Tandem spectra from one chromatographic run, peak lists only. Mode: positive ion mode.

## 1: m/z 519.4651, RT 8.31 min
mass	intensity
115.111	17
117.090	20
173.152	39
175.136	11
214.156	24
233.167	12
269.721	22
270.211	11
273.169	11
319.244	11
369.261	17
463.354	14
474.351	11
510.892	100
511.395	51
513.364	65
513.879	34
514.378	14

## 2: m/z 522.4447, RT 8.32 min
mass	intensity
115.111	56
173.153	59
231.193	21
232.198	30
233.170	31
273.697	22
290.239	26
510.894	83
511.390	62
511.887	29
512.391	32
513.370	100
513.868	39
514.372	39
519.402	48
519.907	37
520.414	27
520.908	48

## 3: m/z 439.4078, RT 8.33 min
mass	intensity
95.088	45
119.083	95
121.104	80
131.085	79
133.085	43
135.121	45
148.114	39
149.097	100
151.149	45
175.153	48
176.115	41
176.154	50
189.164	41
205.195	39
245.229	39
282.222	39
350.166	41
423.355	52

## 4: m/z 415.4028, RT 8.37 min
mass	intensity
106.069	55
109.102	62
135.111	58
141.089	55
144.071	52
145.102	58
159.110	52
162.099	60
192.143	68
209.130	58
213.163	62
239.237	55
243.175	52
244.013	65
389.723	65
397.356	55
399.370	100
401.211	58

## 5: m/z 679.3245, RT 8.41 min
mass	intensity
163.075	2
233.172	3
243.101	4
283.272	3
284.266	4
309.283	2
337.104	54
338.108	18
339.108	2
361.300	2
365.135	100
366.137	26
367.138	3
675.453	3
676.554	2
676.603	2
677.467	3
677.514	2

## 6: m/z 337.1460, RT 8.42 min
mass	intensity
97.099	45
110.106	42
114.089	40
122.104	42
123.117	63
135.117	77
139.150	45
142.123	42
149.131	40
163.108	42
181.140	43
195.172	72
198.183	58
226.214	52
268.258	43
303.301	100
321.313	65
322.323	57

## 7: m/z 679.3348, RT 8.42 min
mass	intensity
105.074	6
117.099	3
163.071	5
185.133	3
203.093	4
272.189	4
283.263	16
337.103	39
338.108	12
365.137	100
366.139	23
367.141	5
383.143	3
395.217	4
676.437	3
676.609	4
677.451	6
677.615	5

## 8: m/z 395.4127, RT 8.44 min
mass	intensity
91.054	55
123.117	47
125.130	50
133.100	100
145.101	100
149.136	59
157.099	49
159.118	93
160.121	57
213.168	45
227.175	47
235.242	72
241.194	78
255.203	76
275.272	45
289.288	49
393.219	68
393.294	54

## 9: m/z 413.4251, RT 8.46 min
mass	intensity
105.073	9
109.100	8
116.064	9
119.085	11
131.084	11
135.115	11
159.117	35
161.131	9
163.114	9
173.134	11
187.149	9
191.139	9
273.216	13
297.257	10
395.368	100
396.371	39
397.370	12
411.362	33

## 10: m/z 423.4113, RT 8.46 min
mass	intensity
109.101	21
121.101	22
133.101	18
135.117	18
137.132	16
146.109	17
147.117	22
163.109	18
203.178	20
217.196	22
219.174	28
255.207	20
272.202	19
327.268	100
328.268	38
337.104	34
339.269	19
340.274	22

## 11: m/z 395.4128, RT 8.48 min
mass	intensity
105.070	35
123.116	39
131.084	32
133.102	59
145.101	70
147.115	35
157.101	26
159.116	100
161.132	26
173.132	28
187.147	26
201.164	40
213.165	29
241.193	30
247.245	28
255.211	41
289.286	34
393.297	26

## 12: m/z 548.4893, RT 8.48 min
mass	intensity
109.101	22
115.110	27
173.154	49
231.199	65
251.202	28
282.283	28
298.753	23
300.291	25
301.215	21
337.105	41
347.281	28
539.914	95
540.419	100
541.424	32
542.389	56
542.887	30
545.412	26
546.347	24

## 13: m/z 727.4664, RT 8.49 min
mass	intensity
95.073	8
203.175	8
233.172	10
255.160	8
284.083	8
309.269	8
337.103	100
338.106	17
339.113	16
352.167	8
365.134	13
409.326	8
454.373	8
468.859	8
693.770	8
724.617	10
725.436	8
725.584	19

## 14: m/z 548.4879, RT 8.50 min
mass	intensity
115.111	30
117.090	19
173.153	37
174.156	12
233.170	23
269.718	19
277.215	14
295.229	17
300.289	16
328.257	13
337.101	14
539.912	90
540.415	100
540.918	35
541.414	27
542.393	36
542.892	20
543.390	16

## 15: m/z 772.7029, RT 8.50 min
mass	intensity
117.088	42
133.086	40
161.115	42
175.095	42
177.114	94
185.171	42
191.138	48
296.121	54
297.282	46
311.231	42
335.864	40
337.102	60
342.260	42
348.232	42
429.398	62
755.584	100
756.590	85
770.672	73

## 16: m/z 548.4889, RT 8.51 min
mass	intensity
115.111	18
173.155	35
174.159	10
214.156	12
231.196	17
243.179	18
269.717	15
272.195	10
272.698	13
277.214	9
298.740	10
327.764	12
337.103	17
539.910	100
540.413	73
540.915	15
542.392	21
542.887	24

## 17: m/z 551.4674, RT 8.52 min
mass	intensity
115.112	22
116.115	23
173.154	29
243.174	17
272.194	18
295.226	34
539.910	44
540.412	90
540.912	40
541.412	19
542.384	43
542.888	69
543.398	17
548.423	37
548.927	100
549.424	40
549.499	36
549.929	20

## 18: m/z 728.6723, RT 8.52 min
mass	intensity
133.088	29
157.067	31
178.110	28
200.100	28
247.157	28
337.101	39
341.342	36
353.205	29
397.247	57
411.327	34
459.281	29
482.300	35
529.299	34
708.601	43
711.563	100
713.554	30
713.611	36
726.569	51

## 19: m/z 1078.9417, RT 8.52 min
mass	intensity
117.094	45
135.041	48
174.152	55
195.069	52
273.098	52
289.172	55
297.104	45
320.916	48
347.285	32
392.321	48
430.272	50
458.238	48
568.412	43
735.619	45
1061.811	100
1075.689	34
1076.757	52

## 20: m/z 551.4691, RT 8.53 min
mass	intensity
115.112	21
173.152	60
231.193	25
233.174	25
243.176	18
270.223	24
327.761	29
337.099	18
539.911	70
540.414	52
540.916	29
542.388	63
542.894	27
543.398	19
548.425	83
548.926	100
549.429	33
549.506	24

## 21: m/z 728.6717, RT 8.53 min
mass	intensity
141.113	21
177.111	25
185.894	20
288.223	24
294.242	27
326.809	20
337.105	55
337.404	24
338.106	21
365.218	23
398.957	28
481.362	25
538.473	21
553.353	26
711.555	100
712.560	31
725.569	49
726.568	34

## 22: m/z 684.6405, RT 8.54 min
mass	intensity
123.119	15
167.183	14
179.133	16
202.125	13
203.166	14
243.178	13
265.156	22
266.164	25
353.201	14
365.135	21
367.137	19
371.230	24
386.365	19
535.447	16
667.536	100
668.539	18
681.553	15
682.567	18

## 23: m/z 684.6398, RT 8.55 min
mass	intensity
115.111	38
133.086	23
221.137	35
243.190	16
245.137	30
265.161	36
273.187	23
333.304	16
365.126	46
366.135	22
367.144	33
415.249	30
416.270	20
463.351	18
667.541	100
668.544	52
681.449	20
681.546	27

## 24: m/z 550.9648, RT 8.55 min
mass	intensity
115.113	29
117.091	44
173.155	39
231.192	20
233.173	27
269.713	33
270.224	24
327.762	20
539.911	87
540.416	39
540.908	43
542.388	50
542.884	32
543.391	33
548.425	100
548.496	33
548.925	61
549.426	27

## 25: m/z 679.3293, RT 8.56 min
mass	intensity
147.116	3
159.000	3
186.119	3
229.217	3
283.264	10
335.205	2
337.105	45
338.109	11
339.113	5
365.136	100
366.093	2
366.140	19
367.141	5
413.382	3
665.490	3
676.608	7
677.427	2
677.607	3

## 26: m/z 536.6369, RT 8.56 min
mass	intensity
117.092	40
173.153	48
174.146	43
177.108	40
186.186	40
221.147	33
226.947	33
255.227	40
267.206	35
273.118	33
284.297	100
285.301	38
298.287	37
333.137	35
337.099	37
365.135	59
533.446	35
534.471	35

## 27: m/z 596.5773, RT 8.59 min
mass	intensity
109.051	9
133.086	13
281.124	8
283.168	18
297.258	9
309.189	9
311.260	12
327.204	10
328.203	8
341.341	18
365.128	12
385.364	31
579.482	100
580.485	33
581.492	20
586.953	9
593.521	8
594.520	11

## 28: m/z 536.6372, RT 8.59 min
mass	intensity
163.110	24
196.132	27
228.225	24
245.126	33
247.244	24
269.940	28
284.295	100
285.297	27
338.116	24
347.756	26
361.262	27
365.141	36
366.139	27
367.208	26
519.061	24
520.506	21
533.130	27
534.487	18

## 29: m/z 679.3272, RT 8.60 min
mass	intensity
103.052	3
173.091	3
175.095	3
199.111	3
214.151	3
227.214	3
253.040	3
281.178	3
281.238	3
283.267	9
293.121	3
337.104	64
338.107	7
365.135	100
366.140	21
440.219	3
675.617	3
676.610	6

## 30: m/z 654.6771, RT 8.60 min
mass	intensity
107.966	6
141.113	11
189.166	6
195.167	8
203.161	6
209.061	7
281.248	6
309.275	14
337.104	100
337.170	6
338.107	46
339.106	7
347.181	6
413.277	6
443.257	6
618.598	6
636.592	8
651.515	8

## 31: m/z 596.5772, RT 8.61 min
mass	intensity
93.032	9
133.087	14
177.115	21
221.135	13
239.148	18
253.283	11
283.152	12
284.039	8
303.191	9
311.267	9
327.199	25
328.202	12
385.365	16
579.481	100
580.485	50
581.484	11
593.524	9
594.504	23

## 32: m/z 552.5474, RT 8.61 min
mass	intensity
133.083	16
134.088	10
183.210	9
249.193	8
253.291	9
256.251	8
272.199	8
283.173	39
284.185	11
295.219	8
338.226	8
341.345	9
385.367	10
519.423	9
534.858	9
535.458	100
536.460	49
537.447	9

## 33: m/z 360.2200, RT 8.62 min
mass	intensity
79.969	3
105.033	33
106.038	2
123.044	3
129.055	2
139.117	2
157.018	3
162.854	2
162.976	4
163.075	100
164.078	13

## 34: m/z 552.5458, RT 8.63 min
mass	intensity
117.095	7
133.088	23
134.089	9
141.163	8
177.112	12
178.121	7
221.139	7
253.293	13
283.173	22
297.313	8
337.102	7
341.342	20
342.353	12
535.453	100
536.462	41
537.467	17
550.490	8
550.526	10

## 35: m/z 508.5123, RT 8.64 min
mass	intensity
91.075	5
135.099	7
184.211	6
197.228	5
215.092	7
239.152	13
240.144	6
283.179	6
297.313	5
337.107	6
341.348	8
365.129	7
385.372	10
469.358	5
487.796	5
491.431	100
492.431	28
493.431	11

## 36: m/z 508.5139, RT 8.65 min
mass	intensity
89.056	7
97.103	7
125.135	10
126.051	7
133.085	17
163.113	7
177.114	10
191.105	7
197.228	8
233.178	7
239.147	28
241.158	8
341.345	14
491.431	100
492.430	25
493.437	13
494.494	8
506.343	7

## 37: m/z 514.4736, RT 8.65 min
mass	intensity
177.090	100
191.108	40
193.114	31
195.140	27
215.130	32
295.236	31
329.200	31
356.137	31
365.118	42
443.270	32
448.080	31
455.319	37
466.331	31
477.418	34
495.447	39
498.465	40

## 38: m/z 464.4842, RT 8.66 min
mass	intensity
95.976	5
107.073	6
125.135	6
133.025	6
133.086	20
177.109	16
195.123	39
196.121	11
225.049	5
226.950	5
239.145	9
253.292	8
341.345	9
403.388	7
447.405	100
448.407	28
449.409	10
449.461	6

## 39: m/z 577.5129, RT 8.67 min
mass	intensity
115.111	25
231.196	18
233.174	25
243.186	20
261.109	55
269.715	17
270.221	18
327.751	18
328.263	23
337.104	62
338.100	27
356.783	26
365.133	29
536.583	32
568.929	100
569.435	53
569.940	22
572.408	17

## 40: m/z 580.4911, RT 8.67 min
mass	intensity
115.110	35
117.092	24
173.153	41
214.154	21
521.414	20
537.579	35
560.499	22
562.417	18
563.384	26
568.932	39
569.429	30
569.931	32
571.404	96
571.906	20
577.442	80
577.947	100
578.455	61
578.952	27

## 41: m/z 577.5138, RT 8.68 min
mass	intensity
115.111	13
117.090	22
173.153	27
231.197	16
233.177	20
243.176	8
261.110	23
272.695	8
337.104	27
338.111	8
365.138	14
568.932	100
569.436	52
569.936	17
570.428	9
571.412	15
571.917	19
575.434	10

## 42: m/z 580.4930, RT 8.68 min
mass	intensity
173.152	53
260.236	17
269.718	15
289.237	18
301.214	34
536.576	20
568.932	55
569.434	83
569.931	30
570.436	28
570.472	18
571.411	33
571.921	20
572.416	18
577.449	100
577.945	100
578.449	47
578.945	21

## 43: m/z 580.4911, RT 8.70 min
mass	intensity
115.111	17
173.155	23
231.196	18
243.173	9
269.719	15
270.218	8
289.237	7
568.935	42
569.437	34
569.936	21
570.935	8
571.410	24
571.908	24
572.401	16
577.446	50
577.947	100
578.452	31
578.947	8

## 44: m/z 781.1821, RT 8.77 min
mass	intensity
115.112	31
117.091	43
118.093	31
173.150	47
255.223	71
256.240	46
281.141	31
283.261	79
325.072	34
337.108	56
364.918	32
365.134	85
465.366	34
557.434	29
777.543	41
778.578	39
778.673	100
779.678	78

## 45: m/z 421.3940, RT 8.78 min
mass	intensity
123.114	17
141.112	9
147.124	9
149.020	29
149.061	9
175.145	11
191.183	13
207.016	9
214.166	9
217.158	100
218.162	15
231.178	17
240.158	11
250.176	9
259.204	9
327.262	17
337.105	26
379.305	10

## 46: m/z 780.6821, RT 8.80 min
mass	intensity
115.112	29
117.091	48
173.153	31
175.130	23
209.118	22
233.175	25
255.230	73
256.233	28
283.261	84
284.263	22
337.109	26
365.137	100
366.135	30
445.311	26
777.644	25
778.558	24
778.676	77
778.939	30

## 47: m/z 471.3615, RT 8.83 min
mass	intensity
97.066	59
119.087	57
133.077	57
137.131	51
144.071	65
175.020	59
193.045	54
200.951	59
216.965	57
257.251	51
261.111	100
276.166	51
277.148	76
365.135	65
381.779	68
415.342	59
435.381	57
469.205	59

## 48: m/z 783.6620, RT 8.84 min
mass	intensity
115.112	20
157.124	11
173.156	26
174.157	10
231.189	10
255.229	10
256.238	16
283.268	14
284.268	11
337.104	46
365.134	34
471.309	41
472.301	15
772.579	11
780.595	100
781.096	86
781.592	98
782.088	35

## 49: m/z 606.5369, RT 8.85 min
mass	intensity
115.112	44
175.135	33
176.138	31
213.192	29
226.953	31
231.218	31
232.188	31
255.231	34
262.111	31
265.137	36
269.731	34
337.101	48
365.136	100
597.945	42
598.453	82
598.953	53
604.502	49
604.547	39

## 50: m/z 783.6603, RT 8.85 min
mass	intensity
115.110	9
117.090	11
173.155	17
233.173	7
255.231	8
291.224	8
337.100	13
365.137	35
366.143	8
369.253	8
471.306	14
472.311	6
779.659	7
780.591	100
781.093	84
781.593	54
781.680	7
782.092	23

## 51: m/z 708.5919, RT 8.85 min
mass	intensity
117.092	4
327.076	9
365.136	100
366.141	25
367.142	6
383.139	18
384.141	9
424.341	4
439.205	16
440.200	8
495.265	8
663.454	10
664.454	15
692.681	4
705.619	4
706.458	5
706.529	8
706.605	10

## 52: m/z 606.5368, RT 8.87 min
mass	intensity
117.091	100
173.152	87
255.232	27
261.107	24
267.153	24
269.718	45
289.235	29
293.138	27
365.136	50
423.363	27
597.956	87
598.458	75
598.959	27
599.451	30
600.431	32
600.935	48
604.523	33
604.558	29

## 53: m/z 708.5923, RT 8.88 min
mass	intensity
113.063	4
129.173	4
269.250	5
307.105	4
327.078	14
365.135	100
366.139	34
383.142	17
439.203	18
440.208	8
495.270	15
496.279	5
607.395	5
663.456	30
664.451	9
665.455	7
705.601	5
706.625	5

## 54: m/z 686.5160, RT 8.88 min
mass	intensity
110.071	49
154.959	56
156.060	49
173.159	53
203.141	53
253.211	100
254.208	49
265.143	53
267.011	71
270.218	53
273.171	58
281.250	80
298.745	64
301.718	49
383.327	53
650.576	76
684.562	71
684.642	56

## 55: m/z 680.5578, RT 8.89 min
mass	intensity
251.044	8
307.106	8
327.080	28
328.083	9
337.104	34
338.110	11
365.135	62
366.139	18
383.140	64
384.143	12
439.203	48
440.205	10
441.214	5
495.262	26
607.390	9
663.454	100
664.456	48
665.461	11

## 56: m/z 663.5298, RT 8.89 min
mass	intensity
101.060	7
117.067	7
251.045	24
307.108	7
327.077	100
328.082	12
383.138	66
384.139	25
439.203	31
440.209	17
495.270	22
496.269	12
497.259	9
513.833	7
551.328	14
607.393	47
608.396	22
660.131	7

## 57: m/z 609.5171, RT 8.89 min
mass	intensity
115.111	13
117.091	12
173.154	26
175.132	13
231.195	14
299.245	8
423.362	17
597.953	44
598.454	36
598.953	10
599.460	12
600.433	24
600.928	21
601.428	13
606.467	94
606.968	100
607.470	56
607.969	22

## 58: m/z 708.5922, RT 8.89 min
mass	intensity
251.048	11
327.077	30
328.075	9
365.135	100
366.139	42
367.134	7
383.139	50
384.143	14
439.202	37
440.204	30
495.266	24
496.270	16
607.388	13
663.453	48
664.454	46
665.456	7
666.455	6
708.594	13

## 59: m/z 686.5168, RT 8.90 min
mass	intensity
148.063	46
150.061	52
233.172	48
247.166	46
253.211	78
255.232	46
328.252	46
329.096	46
341.290	46
349.263	48
373.165	54
397.241	58
497.267	52
559.445	54
629.561	48
665.464	84
666.465	100
668.556	50

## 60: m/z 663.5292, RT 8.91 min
mass	intensity
147.115	14
243.175	9
251.044	40
269.248	11
307.116	11
327.078	100
328.079	34
337.103	9
383.141	86
384.141	13
439.201	38
440.207	21
495.263	22
496.278	10
551.331	20
607.388	90
608.398	32
663.535	12

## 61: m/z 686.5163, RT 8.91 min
mass	intensity
149.095	34
214.151	43
253.215	58
272.195	39
308.113	39
343.907	42
384.139	36
418.289	43
440.208	51
441.206	39
489.976	36
497.268	37
624.527	39
650.574	49
651.574	39
665.466	100
666.465	61
683.494	60

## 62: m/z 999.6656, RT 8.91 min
mass	intensity
255.173	2
267.005	2
335.172	3
335.198	2
337.105	100
338.105	19
339.110	5
385.229	2
387.304	2
495.268	2
584.744	2
664.438	2
685.436	16
686.438	9
686.542	2
687.442	3
793.720	2
872.206	2

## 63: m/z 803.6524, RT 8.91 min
mass	intensity
112.085	20
113.095	11
123.115	10
141.113	100
142.114	10
283.259	17
291.853	12
385.147	10
495.268	43
496.274	19
503.854	11
565.510	10
607.399	10
733.503	19
734.502	14
735.531	11
736.522	12
764.325	11

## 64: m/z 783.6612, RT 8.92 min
mass	intensity
115.112	6
117.093	10
173.154	17
175.127	6
231.196	22
365.137	25
545.361	6
677.469	7
772.088	6
772.569	8
779.679	8
780.076	7
780.590	100
781.095	91
781.595	57
781.681	7
782.022	6
782.094	15

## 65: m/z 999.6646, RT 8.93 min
mass	intensity
113.091	2
151.073	2
191.000	2
223.144	2
244.165	2
310.134	2
319.365	2
337.105	100
338.107	27
339.109	3
339.167	2
425.308	2
497.266	2
663.457	2
685.438	20
686.437	8
687.449	3
769.109	3

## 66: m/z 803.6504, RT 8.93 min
mass	intensity
98.074	10
112.086	42
141.114	100
142.117	9
174.167	8
183.104	7
272.209	6
365.137	10
383.136	8
439.203	11
440.214	8
495.266	26
496.274	12
551.329	10
591.490	8
733.511	22
734.503	9
800.540	8

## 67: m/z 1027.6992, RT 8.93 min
mass	intensity
241.204	2
269.724	2
365.135	100
366.141	22
367.140	6
367.204	4
368.146	2
393.216	2
440.209	3
495.269	3
496.261	3
497.274	2
663.441	2
664.468	3
665.455	3
685.434	11
686.437	11
687.451	2

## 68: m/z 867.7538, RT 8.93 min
mass	intensity
99.080	26
115.111	61
117.092	60
118.093	25
135.117	24
173.154	100
175.133	24
233.174	45
243.938	26
338.113	25
369.254	28
371.244	36
424.321	29
547.513	26
549.501	30
685.421	25
862.568	29
865.478	29

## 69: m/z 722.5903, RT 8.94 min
mass	intensity
115.077	5
173.156	11
183.209	10
233.174	11
269.718	6
283.263	23
284.273	8
367.914	6
375.227	5
395.316	6
495.265	13
518.382	6
546.346	5
685.433	100
686.433	35
720.060	10
720.561	5
720.631	9

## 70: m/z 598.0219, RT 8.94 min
mass	intensity
97.105	12
115.111	52
173.151	100
212.179	12
231.195	40
233.172	21
243.178	27
261.205	16
269.721	27
272.198	18
277.178	19
289.229	15
298.743	23
308.237	13
328.269	28
347.283	18
356.784	14
596.511	19

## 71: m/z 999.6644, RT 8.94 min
mass	intensity
107.968	1
117.963	1
132.054	1
335.161	1
335.191	1
336.926	1
337.105	100
338.107	23
339.112	3
343.991	2
359.036	1
496.265	3
498.277	1
685.434	13
686.442	8
687.440	5
824.691	2
996.763	1

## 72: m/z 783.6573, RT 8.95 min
mass	intensity
115.111	12
116.113	7
117.090	14
135.907	6
173.153	12
174.159	17
175.132	8
231.198	12
299.243	6
365.137	17
658.977	6
772.077	8
772.593	9
779.665	11
780.593	83
781.094	100
781.599	81
782.094	16

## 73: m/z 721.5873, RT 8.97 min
mass	intensity
173.155	9
227.127	9
259.158	9
283.261	59
284.266	15
289.240	9
327.084	12
356.777	9
357.753	9
381.106	10
394.814	9
445.315	11
663.443	11
685.437	100
714.196	9
718.652	17
719.643	19
719.888	9

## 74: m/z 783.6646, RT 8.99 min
mass	intensity
115.112	11
117.087	11
157.121	7
173.153	15
233.178	22
309.284	10
337.098	8
365.131	9
591.365	7
772.073	11
772.574	7
780.228	7
780.350	7
780.590	100
781.090	100
781.228	9
781.595	71
782.096	35

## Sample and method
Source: Homo sapiens
Instrument: maXis
Study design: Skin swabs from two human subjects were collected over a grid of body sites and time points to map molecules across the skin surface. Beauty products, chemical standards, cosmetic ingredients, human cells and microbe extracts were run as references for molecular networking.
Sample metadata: material: skin swab
Data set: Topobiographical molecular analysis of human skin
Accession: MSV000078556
